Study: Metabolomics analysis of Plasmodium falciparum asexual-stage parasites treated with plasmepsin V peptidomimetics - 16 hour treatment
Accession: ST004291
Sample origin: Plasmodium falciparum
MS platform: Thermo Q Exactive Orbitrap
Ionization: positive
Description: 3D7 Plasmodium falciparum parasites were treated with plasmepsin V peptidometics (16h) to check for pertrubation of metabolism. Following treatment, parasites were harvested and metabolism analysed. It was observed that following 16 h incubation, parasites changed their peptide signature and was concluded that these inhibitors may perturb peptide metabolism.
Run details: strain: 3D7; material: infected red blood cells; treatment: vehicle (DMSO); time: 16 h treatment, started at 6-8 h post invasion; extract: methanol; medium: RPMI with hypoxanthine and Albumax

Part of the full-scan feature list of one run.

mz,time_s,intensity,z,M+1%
96.928,940,1.9e5,-,-
144.006,940,1.8e5,-,-
181.961,940,1.5e5,-,-
204.005,940,9.1e4,-,-
372.751,940,6.5e4,-,-
728.630,940,5.7e4,-,-
719.468,940,5.6e4,-,-
319.873,940,5.0e4,-,-
680.650,940,4.0e4,-,-
149.044,940,3.9e4,-,-
326.281,940,3.7e4,-,-
257.152,940,3.5e4,-,-
105.102,940,3.4e4,-,-
776.611,941,1.3e5,-,-
540.742,941,7.6e4,-,-
177.879,941,6.3e4,-,-
514.700,941,5.8e4,-,-
757.633,941,5.7e4,-,-
255.062,941,5.2e4,-,-
199.169,941,5.2e4,-,-
140.917,941,5.2e4,-,-
348.170,941,5.1e4,-,-
828.588,941,4.7e4,-,-
416.741,941,4.6e4,-,-
272.233,941,3.6e4,-,-
316.785,942,1.6e5,-,-
452.699,942,9.4e4,-,-
130.159,942,7.1e4,-,-
708.654,942,6.1e4,-,-
454.698,942,5.4e4,-,-
614.654,942,4.8e4,-,-
876.568,943,1.0e5,-,-
360.739,943,6.7e4,-,-
608.700,943,6.1e4,-,-
212.132,943,5.7e4,-,-
976.521,943,5.6e4,-,-
340.173,943,5.0e4,-,-
158.154,943,5.0e4,-,-
959.543,943,4.6e4,-,-
250.843,943,4.1e4,-,-
616.653,943,3.8e4,-,-
340.718,943,3.5e4,-,-
176.903,943,3.5e4,-,-
245.978,943,3.4e4,-,-
916.521,943,3.4e4,-,-
138.919,944,2.3e5,-,-
838.612,944,1.8e5,1,32
227.216,944,6.5e4,-,-
340.336,944,6.3e4,-,-
978.520,944,5.7e4,-,-
227.152,944,5.0e4,-,-
939.566,944,5.0e4,-,-
646.654,944,4.5e4,-,-
789.631,944,4.4e4,-,-
607.699,944,4.3e4,-,-
552.654,944,3.4e4,-,-
682.517,944,3.4e4,-,-
638.700,945,3.0e5,1,11
740.653,945,1.1e5,-,-
180.871,945,7.1e4,-,-
808.611,945,6.7e4,1,66
300.203,945,5.8e4,-,-
302.565,945,5.2e4,-,-
1008.519,945,4.9e4,-,-
696.633,945,3.6e4,1,66
280.162,945,3.4e4,-,-
338.832,946,3.4e5,-,-
476.743,946,2.3e5,-,-
676.655,946,2.1e5,1,35
576.699,946,1.2e5,-,-
878.565,946,9.7e4,1,23
758.631,946,6.9e4,-,-
707.654,946,5.1e4,-,-
657.677,946,4.7e4,-,-
807.611,946,4.6e4,-,-
268.982,946,3.9e4,-,-
231.026,946,3.6e4,-,-
558.720,946,3.5e4,-,-
840.609,947,1.2e5,1,28
778.609,947,9.7e4,-,-
578.697,947,8.6e4,-,-
938.568,947,6.8e4,-,-
958.541,947,6.5e4,-,-
940.564,947,6.0e4,-,-
777.610,947,6.0e4,-,-
1009.519,947,5.2e4,-,-
858.587,947,5.1e4,1,77
908.564,947,5.0e4,-,-
877.566,947,5.0e4,-,-
857.589,947,4.3e4,-,-
526.723,947,4.2e4,-,-
927.543,947,4.0e4,-,-
1108.477,947,3.6e4,-,-
414.742,948,1.2e5,-,-
1078.477,948,4.5e4,-,-
596.677,948,4.3e4,-,-
827.589,948,4.3e4,-,-
595.678,948,4.3e4,-,-
742.653,948,3.9e4,-,-
889.586,948,3.8e4,1,58
